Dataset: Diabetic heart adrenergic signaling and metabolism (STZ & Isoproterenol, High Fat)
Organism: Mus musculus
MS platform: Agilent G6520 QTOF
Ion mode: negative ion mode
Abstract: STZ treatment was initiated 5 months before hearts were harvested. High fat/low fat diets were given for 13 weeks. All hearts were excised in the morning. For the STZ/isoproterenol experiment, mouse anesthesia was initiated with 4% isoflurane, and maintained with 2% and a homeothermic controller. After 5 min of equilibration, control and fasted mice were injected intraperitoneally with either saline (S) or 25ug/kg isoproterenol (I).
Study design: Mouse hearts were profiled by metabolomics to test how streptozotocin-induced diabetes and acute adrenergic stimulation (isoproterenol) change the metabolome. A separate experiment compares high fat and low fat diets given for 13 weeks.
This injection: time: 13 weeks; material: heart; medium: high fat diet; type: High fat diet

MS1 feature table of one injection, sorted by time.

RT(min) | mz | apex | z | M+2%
10.74 | 150.997 | 2.9e3 | - | -
10.74 | 248.890 | 1.2e3 | - | -
10.74 | 203.030 | 1.1e3 | - | -
10.76 | 116.023 | 3.8e3 | - | -
10.76 | 924.608 | 1.7e3 | 1 | -
10.76 | 998.550 | 1.0e3 | 1 | -
10.77 | 87.007 | 4.5e3 | - | -
10.77 | 383.108 | 3.0e3 | - | -
10.77 | 143.049 | 2.2e3 | - | -
10.77 | 268.081 | 1.5e3 | - | -
10.77 | 166.949 | 1.2e3 | - | -
10.77 | 117.023 | 1.0e3 | - | -
10.79 | 397.067 | 2.3e3 | 1 | -
10.79 | 222.008 | 2.2e3 | - | -
10.79 | 313.046 | 1.8e3 | - | -
10.79 | 130.049 | 1.3e3 | - | -
10.79 | 335.028 | 9.6e2 | - | -
10.79 | 859.498 | 8.6e2 | - | -
10.81 | 172.018 | 1.4e3 | - | -
10.81 | 396.072 | 1.1e3 | - | -
10.81 | 72.992 | 1.1e3 | - | -
10.81 | 170.958 | 8.8e2 | - | -
10.82 | 168.962 | 2.2e3 | - | -
10.82 | 307.000 | 9.9e2 | - | -
10.84 | 997.546 | 1.4e3 | - | -
10.84 | 144.966 | 1.3e3 | - | -
10.84 | 134.044 | 1.0e3 | - | -
10.84 | 212.017 | 9.0e2 | - | -
10.87 | 195.807 | 1.2e3 | - | -
10.89 | 216.968 | 1.7e3 | - | -
10.89 | 150.883 | 9.5e2 | - | -
10.91 | 135.041 | 1.0e3 | - | -
10.91 | 306.848 | 8.7e2 | - | -
10.91 | 203.026 | 8.3e2 | - | -
10.92 | 327.224 | 8.2e2 | - | -
10.94 | 279.062 | 4.4e3 | - | -
10.94 | 129.016 | 4.3e3 | - | -
10.94 | 286.057 | 2.8e3 | - | -
10.94 | 278.063 | 1.8e3 | - | -
10.94 | 99.006 | 1.1e3 | - | -
